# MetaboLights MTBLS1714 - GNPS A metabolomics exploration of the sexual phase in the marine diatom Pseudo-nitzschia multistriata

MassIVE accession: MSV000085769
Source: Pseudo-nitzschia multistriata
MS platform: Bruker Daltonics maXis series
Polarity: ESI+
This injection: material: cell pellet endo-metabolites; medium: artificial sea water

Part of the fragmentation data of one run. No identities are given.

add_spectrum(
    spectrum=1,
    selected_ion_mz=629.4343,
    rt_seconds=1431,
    m_z=[90.9765, 561.4474, 562.4505, 563.4551],
    i=[130, 999, 378, 57]
)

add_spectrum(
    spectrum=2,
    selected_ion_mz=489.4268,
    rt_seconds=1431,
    m_z=[487.3596, 489.4261],
    i=[152, 999]
)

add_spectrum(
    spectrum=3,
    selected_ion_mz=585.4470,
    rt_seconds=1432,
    m_z=[583.5052, 585.4476],
    i=[54, 999]
)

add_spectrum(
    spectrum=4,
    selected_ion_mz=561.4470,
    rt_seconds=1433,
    m_z=[559.5052, 561.4471],
    i=[45, 999]
)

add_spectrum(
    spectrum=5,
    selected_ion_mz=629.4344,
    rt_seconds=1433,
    m_z=[90.9764, 561.4478, 562.4504, 563.4551],
    i=[123, 999, 396, 63]
)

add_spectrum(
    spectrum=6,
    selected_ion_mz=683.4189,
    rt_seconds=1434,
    m_z=[683.4193, 683.5427],
    i=[999, 12]
)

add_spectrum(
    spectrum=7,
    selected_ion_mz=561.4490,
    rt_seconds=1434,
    m_z=[559.5068, 561.4487],
    i=[71, 999]
)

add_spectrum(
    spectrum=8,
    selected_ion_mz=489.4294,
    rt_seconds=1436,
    m_z=[487.3602, 489.4271],
    i=[160, 999]
)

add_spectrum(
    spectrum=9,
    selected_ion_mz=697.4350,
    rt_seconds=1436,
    m_z=[561.4489, 562.4534, 697.4345],
    i=[245, 76, 999]
)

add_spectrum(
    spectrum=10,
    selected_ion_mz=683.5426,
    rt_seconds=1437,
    m_z=[595.3745, 596.3792, 621.4257, 622.4310, 636.4500, 637.4557, 683.5428],
    i=[167, 80, 49, 24, 281, 137, 999]
)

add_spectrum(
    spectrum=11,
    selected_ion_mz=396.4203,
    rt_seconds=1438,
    m_z=[88.0753, 396.4200],
    i=[23, 999]
)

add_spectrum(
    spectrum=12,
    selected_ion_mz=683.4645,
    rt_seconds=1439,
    m_z=[432.3008, 595.3753, 596.3791, 621.4260, 622.4294, 623.4321, 636.4503, 637.4547, 638.4564],
    i=[66, 472, 222, 454, 233, 50, 999, 467, 118]
)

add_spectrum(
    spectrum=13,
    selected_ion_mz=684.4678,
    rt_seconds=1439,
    m_z=[432.2994, 595.3751, 596.3784, 597.3845, 621.4272, 622.4319, 623.4338, 636.4504, 637.4533, 638.4575],
    i=[69, 566, 195, 41, 454, 207, 65, 999, 497, 140]
)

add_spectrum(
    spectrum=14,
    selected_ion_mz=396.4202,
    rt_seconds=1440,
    m_z=[396.4198],
    i=[999]
)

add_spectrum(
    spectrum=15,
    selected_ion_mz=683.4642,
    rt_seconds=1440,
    m_z=[432.2995, 595.3758, 596.3787, 621.4279, 622.4299, 636.4500, 637.4542, 638.4572],
    i=[73, 489, 250, 210, 86, 999, 525, 116]
)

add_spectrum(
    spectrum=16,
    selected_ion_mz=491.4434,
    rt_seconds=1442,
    m_z=[235.1674, 489.4274, 491.4430],
    i=[88, 65, 999]
)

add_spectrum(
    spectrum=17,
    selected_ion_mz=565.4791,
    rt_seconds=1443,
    m_z=[90.9764, 226.9513, 281.2085, 282.2114, 362.9252, 565.4792],
    i=[87, 423, 487, 74, 26, 999]
)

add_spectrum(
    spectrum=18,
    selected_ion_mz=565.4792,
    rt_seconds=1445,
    m_z=[90.9764, 158.9645, 226.9515, 227.9543, 281.2089, 282.2116, 294.9375, 565.4787],
    i=[132, 86, 750, 37, 740, 123, 36, 999]
)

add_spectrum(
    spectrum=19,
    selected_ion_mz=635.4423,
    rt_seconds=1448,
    m_z=[90.9768, 158.9637, 226.9519, 243.1361, 605.3965, 606.3975, 633.4537, 635.4432],
    i=[90, 33, 320, 25, 137, 44, 43, 999]
)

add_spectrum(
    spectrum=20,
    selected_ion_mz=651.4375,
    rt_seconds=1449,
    m_z=[523.2808, 649.4478, 651.4368],
    i=[20, 18, 999]
)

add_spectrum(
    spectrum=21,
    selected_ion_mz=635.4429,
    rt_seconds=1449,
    m_z=[90.9764, 226.9513, 228.1121, 243.1355, 362.9244, 563.3474, 577.3638, 578.3713, 605.3956, 606.3990, 607.4038, 620.4219, 633.4540, 635.4424],
    i=[30, 91, 21, 40, 9, 8, 11, 7, 128, 58, 14, 11, 14, 999]
)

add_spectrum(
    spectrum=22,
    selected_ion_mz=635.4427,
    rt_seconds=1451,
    m_z=[90.9766, 226.9521, 228.1124, 243.1353, 244.1394, 377.2831, 401.2454, 563.3492, 575.3500, 577.3643, 578.3689, 579.3781, 605.3959, 606.3989, 607.4025, 620.4187, 621.4205, 635.4421],
    i=[13, 54, 22, 50, 8, 9, 6, 6, 7, 9, 8, 7, 109, 51, 11, 13, 5, 999]
)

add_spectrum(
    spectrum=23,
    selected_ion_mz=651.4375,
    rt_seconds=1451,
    m_z=[523.2803, 524.2830, 537.2950, 538.3027, 594.3661, 649.4474, 651.4365],
    i=[22, 8, 9, 8, 6, 7, 999]
)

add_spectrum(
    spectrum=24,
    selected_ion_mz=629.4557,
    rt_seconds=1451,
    m_z=[165.0912, 317.1163, 415.2624, 443.2562, 471.3247, 499.3200, 500.3215, 517.3313, 527.3876, 528.3893, 555.3820, 556.3869, 573.3912, 583.4493, 584.4526, 611.4447, 612.4471, 613.4525],
    i=[41, 46, 43, 41, 59, 115, 49, 41, 143, 54, 200, 77, 77, 76, 45, 999, 416, 87]
)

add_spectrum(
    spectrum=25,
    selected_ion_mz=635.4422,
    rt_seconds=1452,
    m_z=[90.9764, 226.9515, 228.1120, 243.1353, 244.1392, 377.2832, 387.2293, 401.2457, 563.3478, 575.3478, 577.3624, 578.3690, 579.3785, 605.3953, 606.3986, 607.4017, 620.4197, 635.4422],
    i=[6, 27, 23, 50, 8, 9, 6, 6, 11, 8, 11, 8, 6, 130, 56, 12, 11, 999]
)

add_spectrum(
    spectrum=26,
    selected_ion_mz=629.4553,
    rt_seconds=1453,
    m_z=[303.1375, 359.1995, 429.2423, 443.2574, 471.3253, 499.3191, 500.3249, 517.3307, 527.3873, 555.3809, 556.3855, 573.3937, 574.3978, 583.4495, 611.4440, 612.4482, 613.4504],
    i=[62, 62, 41, 68, 54, 150, 51, 58, 117, 196, 61, 89, 42, 81, 999, 443, 110]
)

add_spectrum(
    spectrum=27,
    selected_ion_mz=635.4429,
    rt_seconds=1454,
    m_z=[90.9764, 226.9518, 228.1126, 243.1356, 244.1393, 377.2835, 387.2301, 547.3168, 563.3481, 575.3477, 577.3642, 578.3688, 579.3799, 605.3956, 606.3981, 607.4012, 620.4189, 635.4423],
    i=[8, 34, 23, 50, 7, 12, 7, 7, 11, 7, 13, 9, 7, 164, 66, 12, 10, 999]
)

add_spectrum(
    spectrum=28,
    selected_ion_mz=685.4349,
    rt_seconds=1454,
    m_z=[685.4339],
    i=[999]
)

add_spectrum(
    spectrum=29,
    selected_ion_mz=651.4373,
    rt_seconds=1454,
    m_z=[523.2809, 524.2822, 538.3005, 649.4488, 651.4368],
    i=[25, 12, 14, 15, 999]
)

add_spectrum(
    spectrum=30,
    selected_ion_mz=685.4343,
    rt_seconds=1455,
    m_z=[685.4348, 685.7944],
    i=[999, 9]
)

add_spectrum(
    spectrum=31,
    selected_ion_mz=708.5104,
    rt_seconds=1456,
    m_z=[251.0464, 327.0777, 328.0814, 383.1408, 384.1447, 439.2025, 495.2650, 551.3282, 552.3322, 607.3901, 608.3924, 609.3961, 663.4529, 664.4570, 665.4590],
    i=[184, 999, 165, 185, 44, 52, 144, 333, 109, 639, 280, 56, 735, 313, 70]
)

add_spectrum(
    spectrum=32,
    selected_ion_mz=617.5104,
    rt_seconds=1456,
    m_z=[321.2400, 617.5101],
    i=[229, 999]
)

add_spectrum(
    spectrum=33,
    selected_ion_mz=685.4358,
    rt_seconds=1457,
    m_z=[685.4351, 685.7938],
    i=[999, 12]
)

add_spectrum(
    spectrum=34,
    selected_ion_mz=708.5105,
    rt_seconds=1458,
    m_z=[91.0541, 251.0474, 252.0495, 327.0779, 328.0817, 383.1407, 384.1436, 439.2036, 495.2643, 496.2705, 551.3279, 552.3309, 607.3894, 608.3936, 609.3968, 663.4529, 664.4553, 665.4586],
    i=[47, 219, 44, 999, 191, 214, 53, 65, 95, 44, 352, 114, 799, 302, 50, 813, 293, 81]
)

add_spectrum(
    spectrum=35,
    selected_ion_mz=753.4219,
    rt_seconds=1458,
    m_z=[94.0652, 685.4342, 686.4377, 687.4415, 751.5315],
    i=[96, 999, 474, 108, 655]
)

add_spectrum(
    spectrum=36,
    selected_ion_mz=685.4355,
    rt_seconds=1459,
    m_z=[685.4343, 685.7921],
    i=[999, 10]
)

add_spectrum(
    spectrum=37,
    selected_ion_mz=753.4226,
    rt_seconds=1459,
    m_z=[94.0653, 685.4349, 686.4376, 687.4409, 751.5317],
    i=[113, 999, 456, 101, 450]
)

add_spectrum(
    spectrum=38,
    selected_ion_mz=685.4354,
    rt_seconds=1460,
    m_z=[685.4345, 685.8005],
    i=[999, 9]
)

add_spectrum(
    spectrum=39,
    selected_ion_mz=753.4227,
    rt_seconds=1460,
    m_z=[94.0652, 685.4348, 686.4382, 687.4396, 751.5318],
    i=[87, 999, 436, 92, 390]
)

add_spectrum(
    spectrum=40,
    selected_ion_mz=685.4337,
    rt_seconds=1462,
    m_z=[685.4348, 685.7931],
    i=[999, 9]
)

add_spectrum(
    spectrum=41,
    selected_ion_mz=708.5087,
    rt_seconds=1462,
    m_z=[251.0462, 327.0772, 328.0809, 383.1411, 384.1449, 439.2020, 495.2648, 551.3267, 552.3314, 575.4636, 607.3896, 608.3921, 609.3951, 663.4520, 664.4541, 665.4579],
    i=[257, 999, 227, 184, 43, 63, 112, 323, 152, 55, 749, 248, 82, 775, 354, 80]
)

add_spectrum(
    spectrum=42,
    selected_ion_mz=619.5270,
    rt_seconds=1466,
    m_z=[323.2558, 617.5109, 617.5442, 619.5270],
    i=[121, 38, 49, 999]
)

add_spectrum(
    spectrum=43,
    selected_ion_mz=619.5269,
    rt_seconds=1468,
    m_z=[323.2550, 617.5077, 619.5270],
    i=[165, 28, 999]
)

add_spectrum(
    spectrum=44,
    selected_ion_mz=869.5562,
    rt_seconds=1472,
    m_z=[429.2070, 430.2137, 444.2306, 445.2373, 446.2427, 458.2456, 459.2177, 459.2532, 460.2234, 472.2253, 473.2325, 474.2389, 475.2453, 487.2487, 488.2520, 489.2289, 503.2433, 531.2386, 532.2440, 591.2588, 592.2622, 869.5562],
    i=[51, 42, 112, 120, 52, 55, 109, 121, 75, 75, 201, 125, 55, 546, 197, 58, 49, 111, 90, 195, 85, 999]
)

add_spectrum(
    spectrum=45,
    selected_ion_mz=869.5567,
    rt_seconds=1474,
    m_z=[429.2075, 430.2147, 444.2298, 445.2372, 446.2424, 459.2169, 459.2538, 460.2223, 460.2572, 461.2313, 472.2249, 473.2326, 474.2377, 487.2484, 488.2516, 489.2297, 531.2391, 532.2437, 533.2527, 591.2587, 592.2621, 869.5562],
    i=[60, 56, 93, 116, 45, 107, 100, 82, 41, 45, 76, 151, 113, 473, 206, 53, 114, 83, 44, 179, 70, 999]
)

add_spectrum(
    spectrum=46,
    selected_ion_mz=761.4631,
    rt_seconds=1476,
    m_z=[403.1895, 417.2066, 418.2134, 431.1858, 431.2216, 432.1916, 433.2382, 434.2426, 445.2021, 446.2083, 447.2153, 459.2178, 460.2256, 461.2329, 474.2376, 505.2223, 533.2522, 761.4635],
    i=[40, 46, 44, 120, 52, 42, 131, 71, 138, 144, 76, 85, 144, 133, 42, 67, 45, 999]
)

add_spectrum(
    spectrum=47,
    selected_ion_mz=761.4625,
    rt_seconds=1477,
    m_z=[417.2067, 418.2132, 419.2220, 431.1863, 431.2215, 432.1916, 432.2284, 433.2381, 434.2433, 445.2017, 445.2363, 446.2081, 447.2163, 459.2169, 460.2242, 461.2314, 462.2361, 473.2316, 474.2388, 505.2216, 533.2553, 761.4628],
    i=[62, 39, 61, 107, 40, 76, 35, 137, 71, 172, 36, 127, 107, 103, 168, 174, 41, 52, 34, 66, 37, 999]
)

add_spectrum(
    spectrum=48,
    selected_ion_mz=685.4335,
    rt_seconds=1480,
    m_z=[683.5954, 685.4343],
    i=[9, 999]
)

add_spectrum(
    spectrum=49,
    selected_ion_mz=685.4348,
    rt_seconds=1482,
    m_z=[683.5947, 685.4347],
    i=[10, 999]
)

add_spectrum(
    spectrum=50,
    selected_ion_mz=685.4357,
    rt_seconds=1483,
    m_z=[685.4351],
    i=[999]
)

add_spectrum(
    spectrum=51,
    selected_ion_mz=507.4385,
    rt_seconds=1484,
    m_z=[507.3291, 507.4382, 507.4747],
    i=[79, 999, 160]
)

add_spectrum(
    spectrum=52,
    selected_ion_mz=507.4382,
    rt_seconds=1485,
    m_z=[505.4580, 507.4380],
    i=[54, 999]
)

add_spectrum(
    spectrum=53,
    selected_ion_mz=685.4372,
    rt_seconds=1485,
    m_z=[683.5940, 685.4357],
    i=[16, 999]
)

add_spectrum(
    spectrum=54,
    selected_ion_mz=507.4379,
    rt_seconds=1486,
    m_z=[505.4571, 507.4376],
    i=[29, 999]
)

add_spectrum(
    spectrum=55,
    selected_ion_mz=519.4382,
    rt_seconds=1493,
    m_z=[517.3703, 519.4380],
    i=[117, 999]
)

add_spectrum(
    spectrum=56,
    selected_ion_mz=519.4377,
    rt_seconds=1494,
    m_z=[517.3709, 519.4379],
    i=[88, 999]
)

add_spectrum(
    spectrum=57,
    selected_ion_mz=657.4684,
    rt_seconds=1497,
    m_z=[90.9770, 589.4788, 590.4828, 591.4860],
    i=[163, 999, 442, 105]
)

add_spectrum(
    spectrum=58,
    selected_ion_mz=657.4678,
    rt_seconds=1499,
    m_z=[90.9769, 589.4799, 590.4829, 591.4871],
    i=[136, 999, 380, 97]
)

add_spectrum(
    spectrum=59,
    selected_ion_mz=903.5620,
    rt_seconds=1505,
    m_z=[417.2066, 431.1869, 432.1931, 432.2294, 433.2380, 434.2459, 445.2018, 446.2081, 459.2182, 460.2250, 461.2314, 462.2355, 505.2242, 519.2393, 520.2459, 575.2659, 606.2838, 607.2870, 885.5524, 886.5581, 887.5626, 903.5628],
    i=[62, 117, 59, 69, 91, 120, 199, 119, 270, 483, 286, 75, 162, 131, 172, 65, 265, 126, 74, 139, 76, 999]
)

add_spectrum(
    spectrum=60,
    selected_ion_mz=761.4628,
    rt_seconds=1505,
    m_z=[417.2070, 431.1866, 431.2249, 432.1911, 433.2383, 434.2471, 445.2028, 445.2380, 446.2108, 447.2160, 459.2191, 460.2258, 461.2326, 473.2348, 505.2208, 701.4446, 702.4445, 761.4647],
    i=[72, 114, 53, 56, 131, 53, 178, 53, 102, 69, 91, 129, 138, 55, 40, 91, 49, 999]
)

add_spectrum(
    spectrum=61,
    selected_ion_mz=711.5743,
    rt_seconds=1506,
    m_z=[636.4506, 637.4531, 711.5749],
    i=[61, 46, 999]
)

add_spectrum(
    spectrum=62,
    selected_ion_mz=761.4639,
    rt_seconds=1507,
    m_z=[417.2076, 419.2233, 431.1868, 431.2241, 432.1921, 432.2296, 433.2389, 434.2442, 445.2031, 445.2402, 446.2074, 447.2160, 448.2202, 459.2192, 460.2249, 461.2326, 462.2372, 473.2336, 474.2397, 701.4421, 702.4458, 761.4641],
    i=[70, 54, 124, 54, 72, 50, 179, 88, 151, 65, 149, 111, 55, 75, 229, 174, 53, 69, 60, 70, 53, 999]
)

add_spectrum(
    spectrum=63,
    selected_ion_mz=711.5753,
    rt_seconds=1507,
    m_z=[595.3769, 596.3804, 636.4519, 637.4530, 711.5759],
    i=[89, 46, 139, 92, 999]
)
